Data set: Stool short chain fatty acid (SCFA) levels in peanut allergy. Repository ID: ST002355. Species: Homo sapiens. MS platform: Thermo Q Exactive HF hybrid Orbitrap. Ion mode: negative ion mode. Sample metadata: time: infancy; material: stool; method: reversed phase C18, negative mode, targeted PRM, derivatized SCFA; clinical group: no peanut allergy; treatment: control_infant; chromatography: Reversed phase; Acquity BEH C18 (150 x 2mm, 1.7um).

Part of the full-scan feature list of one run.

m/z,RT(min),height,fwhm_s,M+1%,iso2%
489.872,9.63,6.9e3,70,-,-
180.813,9.63,5.3e3,9,-,-
171.980,9.63,1.0e4,3,-,-
215.010,9.64,1.7e4,4,-,-
339.912,9.64,8.2e3,3,-,-
318.953,9.64,7.0e3,67,-,-
324.943,9.64,6.7e3,11,-,-
307.105,9.64,5.5e3,3,-,-
301.031,9.64,5.4e3,4,-,-
174.997,9.64,2.1e4,4,-,-
235.991,9.64,1.5e4,7,-,-
318.062,9.65,8.7e3,4,-,-
261.100,9.65,7.4e3,3,-,-
181.016,9.65,9.6e3,4,-,-
392.870,9.66,6.4e3,10,-,-
295.906,9.66,5.7e3,15,-,-
389.893,9.66,5.6e3,40,-,-
174.914,9.67,2.0e4,5,-,-
235.861,9.67,1.5e4,4,-,-
455.103,9.67,1.2e4,5,-,-
415.138,9.67,8.6e3,3,-,-
187.934,9.67,6.0e3,11,-,-
356.941,9.67,5.9e3,17,-,-
182.921,9.67,1.9e4,4,-,-
400.910,9.67,5.8e3,6,-,-
443.152,9.68,7.5e3,2,-,-
162.893,9.68,5.7e3,23,-,-
330.238,9.68,5.4e3,2,-,-
174.887,9.69,6.7e3,12,-,-
366.931,9.69,6.1e3,7,-,-
159.886,9.69,5.6e3,26,-,-
272.955,9.69,5.5e3,20,-,-
381.089,9.70,1.2e4,3,-,-
182.921,9.70,1.7e4,2,-,-
378.070,9.70,9.0e3,3,-,-
198.922,9.70,5.9e3,21,-,-
161.045,9.70,5.5e3,5,-,-
315.074,9.71,3.3e4,3,16,-
319.096,9.71,6.5e3,2,-,-
309.871,9.71,6.0e3,35,-,-
243.011,9.71,5.6e3,14,-,-
174.997,9.72,2.1e4,8,-,-
235.991,9.72,1.6e4,8,-,-
341.109,9.72,1.4e4,5,-,-
181.016,9.72,1.0e4,5,-,-
308.908,9.72,6.0e3,7,-,-
210.937,9.72,7.1e3,39,-,-
207.984,9.72,5.8e3,8,-,-
218.970,9.72,5.5e3,9,-,-
348.860,9.73,6.3e3,15,-,-
431.230,9.73,6.2e3,3,-,-
210.929,9.73,5.7e3,9,-,-
479.133,9.73,8.7e3,3,-,-
222.088,9.73,8.4e3,5,-,-
290.950,9.74,5.5e3,5,-,-
435.895,9.75,5.5e3,11,-,-
255.037,9.76,7.3e3,4,-,-
257.820,9.76,6.3e3,31,-,-
345.096,9.76,6.1e3,2,-,-
234.158,9.76,6.1e3,24,-,-
360.173,9.77,1.2e4,3,-,-
469.112,9.78,9.6e3,3,-,-
184.918,9.78,8.8e3,24,-,-
339.912,9.78,8.2e3,10,-,-
182.921,9.78,2.0e4,10,-,-
285.048,9.78,1.1e4,3,-,-
247.963,9.79,6.4e3,23,-,-
174.914,9.80,2.1e4,3,-,-
235.861,9.80,1.5e4,11,-,-
453.287,9.80,1.5e4,3,25,-
298.888,9.80,5.9e3,19,-,-
355.142,9.81,7.2e3,2,-,-
300.920,9.81,5.9e3,16,-,-
270.029,9.81,3.0e4,3,17,32
200.933,9.81,7.1e3,24,-,-
267.887,9.81,6.6e3,35,-,-
210.930,9.82,7.2e3,9,-,-
168.920,9.82,5.7e3,13,-,-
280.058,9.82,1.7e4,3,-,-
348.046,9.82,8.1e3,3,-,-
190.062,9.83,2.5e4,3,-,-
234.977,9.83,7.3e3,3,-,-
222.886,9.83,5.7e3,7,-,-
455.103,9.83,2.9e4,3,-,-
409.097,9.83,5.7e3,2,-,-
180.813,9.83,5.3e3,5,-,-
324.140,9.83,5.3e3,2,-,-
221.067,9.84,8.4e3,3,-,-
235.864,9.84,6.8e3,2,-,-
400.910,9.84,6.5e3,15,-,-
410.813,9.84,5.9e3,13,-,-
339.912,9.84,8.1e3,3,-,-
355.856,9.84,7.6e3,42,-,-
161.045,9.85,1.2e4,4,-,-
174.997,9.86,2.0e4,5,-,-
227.123,9.86,8.8e3,3,-,-
366.931,9.86,6.3e3,16,-,-
181.016,9.86,1.0e4,5,-,-
321.121,9.87,1.4e4,3,-,-
275.116,9.87,1.3e4,3,-,-
339.080,9.87,7.1e3,3,-,-
220.913,9.87,5.8e3,48,-,-
160.935,9.87,5.7e3,4,-,-
256.938,9.87,5.3e3,8,-,-
394.954,9.87,7.8e3,3,-,-
338.111,9.87,5.8e3,3,-,-
316.094,9.87,8.8e3,3,-,-
415.012,9.87,8.8e3,2,-,-
350.015,9.87,7.0e3,4,-,-
242.876,9.87,5.8e3,30,-,-
384.082,9.88,2.7e4,3,-,-
368.978,9.88,2.6e4,3,-,-
354.122,9.88,1.0e4,4,-,-
223.902,9.88,9.4e3,27,-,-
482.999,9.88,9.3e3,3,-,-
367.988,9.88,9.2e3,3,-,-
196.947,9.88,8.9e3,7,-,-
352.013,9.88,7.0e3,3,-,-
370.975,9.88,6.5e3,2,-,-
216.967,9.88,6.2e3,30,-,-
271.086,9.88,1.8e4,3,-,-
404.983,9.88,9.1e3,2,-,-
360.975,9.88,6.3e3,14,-,-
369.986,9.89,7.8e3,2,-,-
339.913,9.89,9.9e3,13,-,-
261.915,9.89,5.4e3,26,-,-
492.807,9.89,5.4e3,17,-,-
174.914,9.90,1.9e4,7,-,-
156.987,9.90,5.6e3,18,-,-
421.843,9.90,5.3e3,3,-,-
272.945,9.90,5.9e3,44,-,-
447.910,9.90,5.4e3,57,-,-
226.900,9.92,5.8e3,4,-,-
174.996,9.92,1.9e4,2,-,-
260.068,9.93,5.5e3,1,-,-
225.916,9.93,6.8e3,66,-,-
431.230,9.93,5.6e3,3,-,-
322.920,9.94,5.9e3,3,-,-
174.915,9.94,1.7e4,2,-,-
394.977,9.94,1.1e4,27,-,-
308.126,9.94,5.7e3,2,-,-
235.990,9.95,1.5e4,4,-,-
266.079,9.95,1.3e4,3,-,-
174.997,9.96,2.1e4,4,-,-
181.016,9.96,1.0e4,5,-,-
212.020,9.96,5.9e3,13,-,-
243.011,9.96,5.6e3,11,-,-
207.984,9.96,5.5e3,13,-,-
215.010,9.96,2.3e4,2,-,-
172.929,9.96,6.3e3,15,-,-
241.145,9.96,5.6e3,5,-,-
188.951,9.97,3.0e4,2,-,-
411.856,9.97,5.5e3,26,-,-
251.127,9.97,1.5e4,3,-,-
336.176,9.97,9.0e3,6,-,-
321.943,9.97,6.4e3,45,-,-
232.987,9.97,5.8e3,7,-,-
343.894,9.97,5.3e3,15,-,-
331.080,9.98,1.6e4,2,-,-
289.891,9.98,5.4e3,8,-,-
345.061,9.99,6.9e3,3,-,-
160.935,9.99,5.5e3,4,-,-
188.951,10.00,3.3e4,2,-,-
235.862,10.00,1.4e4,6,-,-
327.164,10.00,6.8e3,37,-,-
343.064,10.00,2.1e4,3,-,-
174.914,10.00,2.1e4,4,-,-
156.895,10.00,5.5e3,10,-,-
181.017,10.02,8.3e3,2,-,-
344.230,10.02,1.2e4,3,-,-
198.922,10.02,5.9e3,4,-,-
301.031,10.02,5.5e3,6,-,-
341.110,10.03,3.0e4,5,-,-
431.133,10.03,7.7e3,3,-,-
258.937,10.03,6.3e3,12,-,-
323.901,10.03,6.3e3,30,-,-
455.103,10.03,2.3e4,5,-,-
174.915,10.03,1.9e4,1,-,-
161.045,10.03,9.7e3,5,-,-
221.067,10.03,7.4e3,4,-,-
409.097,10.03,5.7e3,3,-,-
190.948,10.04,2.4e4,10,-,-
340.824,10.04,2.1e4,6,-,-
342.822,10.04,1.0e4,6,-,-
232.998,10.04,5.4e3,22,-,-
338.826,10.05,1.3e4,5,-,-
443.169,10.05,1.1e4,2,-,-
199.898,10.05,8.0e3,60,-,-
181.016,10.06,9.5e3,5,-,-
210.096,10.06,2.8e4,5,-,-
174.997,10.06,2.0e4,7,-,-
235.991,10.06,1.4e4,7,-,-
256.939,10.06,9.1e3,11,-,-
418.847,10.06,5.3e3,6,-,-
426.118,10.07,1.4e4,3,-,-
241.145,10.07,5.7e3,8,-,-
376.202,10.08,6.9e3,3,-,-
165.055,10.08,6.0e3,4,-,-
327.181,10.08,5.9e3,10,-,-
246.073,10.08,5.7e3,3,-,-
